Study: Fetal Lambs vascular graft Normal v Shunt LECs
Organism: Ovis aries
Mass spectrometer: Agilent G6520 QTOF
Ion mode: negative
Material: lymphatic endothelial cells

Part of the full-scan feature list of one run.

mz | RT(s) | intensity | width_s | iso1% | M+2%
402.975 | 1777 | 9.4e2 | 25 | - | -
365.015 | 1777 | 8.3e2 | 24 | - | -
410.854 | 1778 | 1.5e3 | 24 | - | -
201.113 | 1778 | 1.0e3 | 19 | - | -
323.006 | 1778 | 9.2e2 | 23 | - | -
969.011 | 1778 | 9.1e2 | 18 | - | -
280.235 | 1779 | 1.3e3 | 45 | - | -
218.924 | 1779 | 1.2e3 | 17 | - | -
174.957 | 1779 | 1.0e3 | 32 | - | -
396.217 | 1779 | 9.3e2 | 27 | - | -
254.899 | 1780 | 1.3e3 | 6 | - | -
161.004 | 1780 | 8.6e2 | 23 | - | -
267.148 | 1780 | 8.5e2 | 41 | - | -
468.891 | 1780 | 8.1e2 | 10 | - | -
170.832 | 1781 | 1.3e3 | 100 | - | -
434.882 | 1781 | 9.7e2 | 28 | - | -
137.037 | 1781 | 8.3e2 | 20 | - | -
344.962 | 1782 | 9.2e2 | 10 | - | -
370.870 | 1782 | 8.7e2 | 41 | - | -
194.933 | 1783 | 1.8e3 | 14 | - | -
165.005 | 1783 | 8.6e2 | 7 | - | -
220.923 | 1783 | 8.4e2 | 81 | - | -
223.023 | 1784 | 1.2e3 | 67 | - | -
222.027 | 1784 | 1.0e3 | 32 | - | -
218.926 | 1784 | 9.6e2 | 12 | - | -
323.009 | 1784 | 9.5e2 | 6 | - | -
305.216 | 1785 | 1.3e3 | 11 | - | -
297.152 | 1785 | 1.2e3 | 108 | - | -
398.858 | 1785 | 9.8e2 | 10 | - | -
182.964 | 1785 | 8.9e2 | 66 | - | -
473.847 | 1785 | 8.4e2 | 11 | - | -
412.839 | 1786 | 1.7e3 | 6 | - | -
438.857 | 1786 | 1.4e3 | 44 | - | -
209.005 | 1786 | 8.3e2 | 30 | - | -
1161.970 | 1788 | 8.6e2 | 84 | - | -
277.203 | 1788 | 8.5e2 | 8 | - | -
408.861 | 1789 | 1.6e3 | 73 | - | -
284.268 | 1789 | 1.5e3 | 43 | - | -
958.972 | 1789 | 1.3e3 | 81 | - | -
285.100 | 1789 | 1.0e3 | 8 | - | -
295.231 | 1789 | 8.4e2 | 26 | - | -
249.153 | 1789 | 8.2e2 | 21 | - | -
517.092 | 1789 | 8.1e2 | 28 | - | -
208.934 | 1790 | 1.3e3 | 23 | - | -
243.968 | 1790 | 1.2e3 | 70 | - | -
438.853 | 1790 | 1.2e3 | 10 | - | -
247.054 | 1790 | 8.5e2 | 14 | - | -
330.981 | 1791 | 1.0e3 | 80 | - | -
196.879 | 1792 | 1.2e3 | 32 | - | -
482.943 | 1792 | 8.2e2 | 16 | - | -
208.071 | 1793 | 1.1e3 | 20 | - | -
534.805 | 1793 | 1.1e3 | 12 | - | -
476.839 | 1793 | 8.8e2 | 23 | - | -
380.970 | 1795 | 9.6e2 | 7 | - | -
269.247 | 1795 | 8.8e2 | 21 | - | -
121.036 | 1796 | 1.5e3 | 28 | - | -
305.219 | 1796 | 1.4e3 | 44 | - | -
440.859 | 1797 | 1.1e3 | 20 | - | -
445.186 | 1797 | 1.0e3 | 13 | - | -
443.255 | 1797 | 8.8e2 | 70 | - | -
181.004 | 1797 | 8.7e2 | 28 | - | -
397.860 | 1798 | 1.1e3 | 7 | - | -
473.854 | 1798 | 1.0e3 | 15 | - | -
350.843 | 1798 | 9.1e2 | 8 | - | -
1008.026 | 1799 | 1.0e3 | 62 | - | -
486.941 | 1800 | 9.7e2 | 34 | - | -
475.843 | 1801 | 1.0e3 | 28 | - | -
209.065 | 1801 | 8.7e2 | 7 | - | -
285.101 | 1802 | 9.8e2 | 11 | - | -
412.840 | 1803 | 1.7e3 | 14 | - | -
439.117 | 1803 | 1.4e3 | 30 | - | -
882.996 | 1803 | 1.1e3 | 164 | - | -
295.227 | 1804 | 8.7e2 | 11 | - | -
194.889 | 1805 | 1.7e3 | 19 | - | -
438.857 | 1805 | 1.3e3 | 13 | - | -
201.112 | 1805 | 1.1e3 | 20 | - | -
397.866 | 1805 | 9.6e2 | 25 | - | -
470.883 | 1805 | 8.8e2 | 26 | - | -
138.019 | 1805 | 8.5e2 | 32 | - | -
319.230 | 1806 | 1.5e3 | 23 | - | -
252.903 | 1806 | 1.2e3 | 61 | - | -
397.860 | 1806 | 9.4e2 | 11 | - | -
293.182 | 1807 | 1.7e3 | 45 | - | -
286.911 | 1807 | 1.5e3 | 39 | - | -
436.860 | 1807 | 1.4e3 | 54 | - | -
218.923 | 1807 | 1.2e3 | 25 | - | -
339.200 | 1807 | 1.1e3 | 27 | - | -
171.102 | 1807 | 1.1e3 | 52 | - | -
230.986 | 1807 | 8.9e2 | 11 | - | -
350.844 | 1808 | 8.5e2 | 8 | - | -
202.986 | 1809 | 1.0e3 | 10 | - | -
174.956 | 1810 | 8.7e2 | 10 | - | -
267.146 | 1810 | 8.5e2 | 22 | - | -
330.978 | 1811 | 9.9e2 | 10 | - | -
1031.015 | 1811 | 8.6e2 | 83 | - | -
398.862 | 1812 | 1.0e3 | 10 | - | -
312.172 | 1814 | 8.3e2 | 49 | - | -
181.001 | 1814 | 8.3e2 | 9 | - | -
410.856 | 1815 | 1.7e3 | 35 | - | -
208.936 | 1815 | 1.1e3 | 22 | - | -
1032.981 | 1815 | 9.8e2 | 54 | - | -
462.897 | 1815 | 9.1e2 | 8 | - | -
209.004 | 1815 | 9.0e2 | 23 | - | -
253.023 | 1815 | 8.9e2 | 8 | - | -
256.897 | 1816 | 1.2e3 | 12 | - | -
177.040 | 1816 | 1.0e3 | 17 | - | -
361.004 | 1816 | 8.7e2 | 6 | - | -
958.970 | 1818 | 1.3e3 | 49 | - | -
323.004 | 1818 | 9.3e2 | 22 | - | -
414.844 | 1819 | 1.0e3 | 12 | - | -
121.033 | 1820 | 1.4e3 | 7 | - | -
278.945 | 1820 | 1.4e3 | 70 | - | -
498.879 | 1820 | 9.4e2 | 29 | - | -
534.808 | 1820 | 9.4e2 | 104 | - | -
216.927 | 1821 | 1.2e3 | 9 | - | -
323.010 | 1821 | 9.9e2 | 22 | - | -
220.924 | 1821 | 8.8e2 | 21 | - | -
476.837 | 1821 | 8.3e2 | 17 | - | -
135.970 | 1822 | 1.1e3 | 98 | - | -
174.955 | 1822 | 9.1e2 | 10 | - | -
293.187 | 1823 | 1.3e3 | 20 | - | -
395.866 | 1824 | 9.3e2 | 64 | - | -
258.920 | 1825 | 1.7e3 | 101 | - | -
297.241 | 1826 | 8.8e2 | 14 | - | -
408.861 | 1827 | 1.6e3 | 162 | 22 | -
436.864 | 1827 | 1.3e3 | 25 | - | -
196.882 | 1828 | 1.1e3 | 20 | - | -
285.099 | 1828 | 1.0e3 | 33 | - | -
253.026 | 1828 | 9.6e2 | 24 | - | -
285.042 | 1828 | 9.0e2 | 8 | - | -
230.986 | 1829 | 8.5e2 | 15 | - | -
438.851 | 1830 | 1.6e3 | 17 | - | -
121.033 | 1830 | 1.5e3 | 7 | - | -
208.069 | 1830 | 1.2e3 | 35 | - | -
691.971 | 1830 | 9.9e2 | 8 | - | -
448.880 | 1830 | 8.9e2 | 9 | - | -
480.959 | 1830 | 8.5e2 | 9 | - | -
161.003 | 1830 | 8.3e2 | 12 | - | -
484.944 | 1830 | 8.3e2 | 15 | - | -
468.897 | 1830 | 8.1e2 | 40 | - | -
436.857 | 1831 | 1.3e3 | 8 | - | -
404.980 | 1831 | 8.1e2 | 14 | - | -
339.201 | 1832 | 1.1e3 | 29 | - | -
440.857 | 1832 | 9.8e2 | 21 | - | -
486.938 | 1832 | 9.6e2 | 29 | - | -
247.054 | 1832 | 8.1e2 | 9 | - | -
201.113 | 1833 | 1.4e3 | 48 | - | -
222.027 | 1833 | 1.0e3 | 72 | - | -
398.857 | 1833 | 8.9e2 | 24 | - | -
398.958 | 1833 | 8.3e2 | 37 | - | -
218.925 | 1834 | 1.2e3 | 34 | - | -
445.248 | 1834 | 8.9e2 | 9 | - | -
470.881 | 1834 | 8.4e2 | 16 | - | -
380.977 | 1834 | 8.2e2 | 16 | - | -
272.881 | 1834 | 8.1e2 | 51 | - | -
319.230 | 1835 | 1.2e3 | 16 | - | -
135.973 | 1835 | 1.2e3 | 26 | - | -
165.006 | 1835 | 1.0e3 | 12 | - | -
293.182 | 1836 | 1.7e3 | 19 | - | -
412.834 | 1836 | 1.4e3 | 15 | - | -
172.830 | 1836 | 1.0e3 | 63 | - | -
233.044 | 1837 | 1.5e3 | 89 | - | -
402.974 | 1837 | 9.4e2 | 22 | - | -
297.243 | 1837 | 9.2e2 | 16 | - | -
121.037 | 1838 | 1.3e3 | 8 | - | -
252.902 | 1838 | 1.3e3 | 53 | - | -
304.987 | 1839 | 1.6e3 | 76 | - | -
440.854 | 1839 | 1.2e3 | 34 | - | -
180.999 | 1839 | 9.1e2 | 12 | - | -
243.968 | 1840 | 1.1e3 | 30 | - | -
397.862 | 1840 | 1.0e3 | 15 | - | -
424.840 | 1840 | 9.8e2 | 26 | - | -
361.009 | 1840 | 8.3e2 | 23 | - | -
412.841 | 1841 | 1.4e3 | 35 | - | -
420.872 | 1841 | 8.3e2 | 25 | - | -
337.895 | 1841 | 8.3e2 | 14 | - | -
208.936 | 1842 | 1.1e3 | 16 | - | -
203.006 | 1842 | 1.0e3 | 16 | - | -
482.945 | 1844 | 8.3e2 | 4 | - | -
208.072 | 1845 | 9.3e2 | 7 | - | -
881.019 | 1847 | 1.4e3 | 7 | - | -
194.934 | 1848 | 1.4e3 | 48 | - | -
958.978 | 1848 | 1.1e3 | 9 | - | -
350.845 | 1848 | 8.1e2 | 12 | - | -
410.855 | 1850 | 1.6e3 | 36 | - | -
223.023 | 1850 | 1.2e3 | 33 | - | -
361.015 | 1850 | 9.6e2 | 7 | - | -
304.986 | 1851 | 1.7e3 | 5 | - | -
243.966 | 1851 | 1.2e3 | 8 | - | -
406.862 | 1851 | 1.1e3 | 26 | - | -
361.012 | 1851 | 9.1e2 | 9 | - | -
187.006 | 1851 | 8.4e2 | 33 | - | -
1008.026 | 1852 | 1.0e3 | 58 | - | -
137.036 | 1852 | 8.5e2 | 17 | - | -
186.968 | 1852 | 8.2e2 | 15 | - | -
280.234 | 1853 | 1.1e3 | 10 | - | -
443.252 | 1853 | 1.0e3 | 26 | - | -
284.267 | 1854 | 1.5e3 | 84 | - | -
969.001 | 1854 | 1.1e3 | 64 | - | -
293.181 | 1855 | 1.3e3 | 18 | - | -
867.005 | 1855 | 9.2e2 | 177 | - | -
243.968 | 1856 | 1.2e3 | 43 | - | -
208.071 | 1856 | 1.1e3 | 4 | - | -
177.042 | 1856 | 1.1e3 | 7 | - | -
352.851 | 1857 | 1.2e3 | 11 | - | -
241.216 | 1857 | 1.1e3 | 43 | - | -
285.100 | 1857 | 1.0e3 | 24 | - | -
494.951 | 1857 | 8.6e2 | 8 | - | -
1032.983 | 1857 | 8.3e2 | 56 | - | -
208.933 | 1858 | 1.1e3 | 20 | - | -
475.844 | 1858 | 8.4e2 | 28 | - | -
445.189 | 1859 | 1.4e3 | 23 | - | -
434.883 | 1859 | 1.1e3 | 7 | - | -
295.227 | 1859 | 8.9e2 | 66 | - | -
456.832 | 1859 | 8.2e2 | 54 | - | -
247.056 | 1860 | 1.3e3 | 14 | - | -
218.924 | 1860 | 1.2e3 | 23 | - | -
361.007 | 1860 | 1.0e3 | 11 | - | -
216.925 | 1861 | 1.5e3 | 97 | - | -
192.883 | 1862 | 1.7e3 | 223 | - | -
233.045 | 1862 | 1.5e3 | 24 | - | -
342.965 | 1862 | 9.7e2 | 6 | - | -
1161.972 | 1862 | 8.4e2 | 207 | - | -
182.961 | 1863 | 9.1e2 | 8 | - | -
277.206 | 1864 | 9.3e2 | 15 | - | -
470.891 | 1864 | 8.4e2 | 15 | - | -
978.977 | 1865 | 1.7e3 | 151 | - | -
194.934 | 1866 | 1.4e3 | 12 | - | -
253.024 | 1866 | 9.6e2 | 10 | - | -
336.897 | 1867 | 1.8e3 | 96 | - | -
319.230 | 1867 | 1.4e3 | 75 | - | -
436.862 | 1867 | 1.4e3 | 31 | - | -
342.959 | 1867 | 1.2e3 | 136 | - | -
414.846 | 1868 | 1.0e3 | 6 | - | -
323.011 | 1868 | 9.3e2 | 9 | - | -
199.172 | 1869 | 1.7e3 | 11 | - | -
293.188 | 1869 | 1.0e3 | 16 | - | -
254.901 | 1870 | 1.7e3 | 110 | - | -
121.034 | 1870 | 1.5e3 | 37 | - | -
182.965 | 1870 | 1.0e3 | 84 | - | -
361.010 | 1870 | 9.4e2 | 7 | - | -
158.919 | 1870 | 8.5e2 | 46 | - | -
312.174 | 1871 | 9.3e2 | 15 | - | -
439.120 | 1871 | 8.6e2 | 8 | - | -
134.874 | 1871 | 8.2e2 | 27 | - | -
807.990 | 1873 | 1.2e3 | 192 | - | -
256.899 | 1873 | 1.2e3 | 40 | - | -
396.218 | 1873 | 1.1e3 | 101 | - | -
280.236 | 1874 | 1.4e3 | 190 | - | -
194.933 | 1874 | 1.1e3 | 9 | - | -
882.998 | 1874 | 1.1e3 | 52 | - | -
484.937 | 1877 | 8.4e2 | 17 | 54 | -
292.890 | 1879 | 1.4e3 | 6 | - | -
174.956 | 1880 | 1.0e3 | 27 | - | -
438.856 | 1881 | 1.4e3 | 85 | - | -
1186.149 | 1881 | 9.9e2 | 89 | - | -
406.865 | 1881 | 9.1e2 | 11 | - | -
209.005 | 1881 | 8.4e2 | 33 | - | -
218.922 | 1882 | 1.2e3 | 8 | - | -
269.246 | 1882 | 9.0e2 | 15 | - | -
424.840 | 1882 | 8.9e2 | 47 | - | -
310.902 | 1882 | 8.8e2 | 37 | - | -
278.945 | 1883 | 1.6e3 | 35 | - | -
997.013 | 1883 | 1.5e3 | 193 | - | -
181.004 | 1883 | 9.3e2 | 44 | - | -
440.852 | 1884 | 9.6e2 | 7 | - | -
544.963 | 1884 | 9.3e2 | 154 | - | -
168.835 | 1884 | 8.3e2 | 52 | - | -
137.039 | 1885 | 1.1e3 | 6 | - | -
247.058 | 1885 | 1.0e3 | 7 | - | -
202.030 | 1885 | 9.7e2 | 10 | - | -
434.881 | 1885 | 9.3e2 | 7 | - | -
363.010 | 1885 | 9.0e2 | 28 | - | -
285.098 | 1886 | 1.3e3 | 5 | - | -
208.934 | 1886 | 1.1e3 | 28 | - | -
177.040 | 1886 | 1.0e3 | 9 | - | -
173.955 | 1886 | 9.8e2 | 14 | - | -
173.958 | 1887 | 1.1e3 | 39 | - | -
292.893 | 1888 | 1.8e3 | 29 | - | -
445.184 | 1888 | 1.3e3 | 15 | - | -
223.024 | 1888 | 8.2e2 | 12 | - | -
180.999 | 1889 | 8.1e2 | 9 | - | -
286.912 | 1891 | 1.2e3 | 18 | - | -
249.975 | 1891 | 8.6e2 | 23 | - | -
305.217 | 1892 | 1.5e3 | 41 | - | -
352.857 | 1892 | 9.9e2 | 11 | - | -
161.003 | 1892 | 9.3e2 | 51 | - | -
969.004 | 1892 | 9.2e2 | 43 | - | -
484.938 | 1892 | 8.3e2 | 19 | - | -
292.889 | 1893 | 1.5e3 | 6 | - | -
406.865 | 1894 | 1.0e3 | 26 | - | -
1042.032 | 1894 | 9.5e2 | 105 | - | -
171.102 | 1895 | 9.7e2 | 25 | - | -
196.877 | 1896 | 1.3e3 | 45 | - | -
293.186 | 1896 | 1.2e3 | 22 | - | -
969.008 | 1896 | 1.1e3 | 12 | - | -
285.098 | 1896 | 9.5e2 | 12 | - | -
230.983 | 1896 | 8.5e2 | 22 | - | -
177.041 | 1897 | 1.0e3 | 5 | - | -
498.879 | 1897 | 9.3e2 | 79 | - | -
216.924 | 1898 | 1.5e3 | 195 | - | -
436.866 | 1898 | 1.0e3 | 7 | - | -
210.929 | 1898 | 9.7e2 | 22 | - | -
247.054 | 1898 | 9.5e2 | 12 | - | -
182.964 | 1898 | 9.5e2 | 10 | - | -
222.027 | 1898 | 8.4e2 | 8 | - | -
208.071 | 1899 | 1.5e3 | 73 | - | -
292.893 | 1899 | 1.4e3 | 7 | - | -
186.970 | 1901 | 9.7e2 | 26 | - | -
436.859 | 1902 | 1.5e3 | 23 | - | -
121.036 | 1903 | 1.5e3 | 76 | - | -
361.014 | 1903 | 9.2e2 | 16 | - | -
336.968 | 1903 | 8.9e2 | 11 | - | -
155.947 | 1903 | 8.5e2 | 19 | - | -
252.902 | 1904 | 1.4e3 | 42 | - | -
412.835 | 1904 | 1.4e3 | 20 | - | -
256.897 | 1904 | 1.1e3 | 10 | - | -
1008.029 | 1904 | 1.1e3 | 57 | - | -
292.890 | 1905 | 1.5e3 | 30 | - | -
440.853 | 1905 | 1.0e3 | 30 | - | -
414.829 | 1906 | 1.1e3 | 8 | - | -
330.983 | 1906 | 8.2e2 | 22 | - | -
173.958 | 1907 | 8.2e2 | 14 | - | -
115.076 | 1910 | 1.7e3 | 325 | - | -
414.837 | 1910 | 9.3e2 | 14 | - | -
177.041 | 1911 | 1.4e3 | 51 | - | -
445.188 | 1911 | 1.2e3 | 22 | - | -
138.939 | 1911 | 9.1e2 | 36 | - | -
249.147 | 1912 | 8.3e2 | 7 | - | -
473.236 | 1912 | 8.2e2 | 9 | - | -
958.972 | 1913 | 1.7e3 | 217 | - | -
969.012 | 1913 | 9.9e2 | 8 | - | -
223.022 | 1913 | 9.7e2 | 35 | - | -
173.955 | 1914 | 1.0e3 | 5 | - | -
168.834 | 1914 | 8.3e2 | 12 | - | -
412.843 | 1915 | 1.3e3 | 28 | - | -
339.199 | 1916 | 1.1e3 | 46 | - | -
361.008 | 1916 | 1.1e3 | 21 | - | -
342.958 | 1916 | 9.5e2 | 21 | - | -
285.103 | 1916 | 8.2e2 | 6 | - | -
295.229 | 1916 | 8.1e2 | 21 | - | -
284.265 | 1917 | 1.3e3 | 14 | - | -
440.862 | 1917 | 9.9e2 | 14 | - | -
342.964 | 1917 | 9.0e2 | 9 | - | -
304.984 | 1918 | 1.5e3 | 7 | - | -
173.959 | 1918 | 9.2e2 | 4 | - | -
396.217 | 1918 | 8.1e2 | 27 | - | -
984.995 | 1919 | 1.4e3 | 155 | - | -
172.830 | 1919 | 1.2e3 | 53 | - | -
280.979 | 1919 | 1.1e3 | 8 | - | -
352.853 | 1919 | 1.0e3 | 39 | - | -
218.925 | 1920 | 1.2e3 | 20 | - | -
192.992 | 1922 | 1.8e3 | 6 | - | -
254.900 | 1922 | 1.7e3 | 118 | - | -
293.183 | 1922 | 1.2e3 | 19 | - | -
135.970 | 1923 | 1.4e3 | 124 | - | -
474.850 | 1923 | 1.2e3 | 9 | - | -
174.956 | 1923 | 9.5e2 | 4 | - | -
304.988 | 1924 | 1.6e3 | 32 | - | -
305.218 | 1925 | 1.6e3 | 62 | - | -
208.935 | 1925 | 1.1e3 | 52 | - | -
402.975 | 1926 | 1.1e3 | 22 | - | -
291.199 | 1927 | 1.7e3 | 283 | - | -
258.920 | 1927 | 1.3e3 | 52 | - | -
137.037 | 1928 | 8.3e2 | 18 | - | -
286.913 | 1929 | 1.2e3 | 58 | - | -
196.879 | 1929 | 1.1e3 | 11 | - | -
203.005 | 1929 | 1.1e3 | 6 | - | -
414.839 | 1929 | 9.5e2 | 20 | - | -
223.025 | 1929 | 9.3e2 | 11 | - | -
173.957 | 1929 | 8.8e2 | 31 | - | -
285.100 | 1930 | 9.6e2 | 6 | - | -
470.883 | 1931 | 8.9e2 | 10 | - | -
339.197 | 1932 | 1.1e3 | 6 | - | -
165.003 | 1932 | 9.6e2 | 28 | - | -
361.013 | 1932 | 9.0e2 | 13 | - | -
438.855 | 1933 | 1.6e3 | 65 | 27 | -
434.882 | 1933 | 9.1e2 | 13 | - | -
969.001 | 1934 | 1.0e3 | 66 | - | -
293.189 | 1934 | 9.7e2 | 10 | - | -
278.943 | 1935 | 1.4e3 | 29 | - | -
339.201 | 1935 | 1.3e3 | 27 | - | -
187.007 | 1935 | 9.5e2 | 21 | - | -
247.056 | 1936 | 1.1e3 | 49 | - | -
440.858 | 1936 | 1.0e3 | 14 | - | -
292.892 | 1937 | 1.2e3 | 8 | - | -
365.015 | 1937 | 9.3e2 | 26 | - | -
496.880 | 1937 | 8.4e2 | 11 | - | -
410.856 | 1938 | 1.7e3 | 36 | 30 | -
196.876 | 1938 | 1.3e3 | 19 | - | -
443.254 | 1938 | 8.3e2 | 22 | - | -
174.956 | 1938 | 8.3e2 | 31 | - | -
122.966 | 1939 | 9.8e2 | 10 | - | -
978.979 | 1940 | 1.6e3 | 99 | - | -
468.892 | 1940 | 9.5e2 | 15 | - | -
470.894 | 1940 | 8.9e2 | 14 | - | -
484.940 | 1940 | 8.6e2 | 22 | - | -
194.934 | 1941 | 1.1e3 | 13 | - | -
445.189 | 1942 | 1.2e3 | 18 | - | -
218.925 | 1942 | 1.1e3 | 13 | - | -
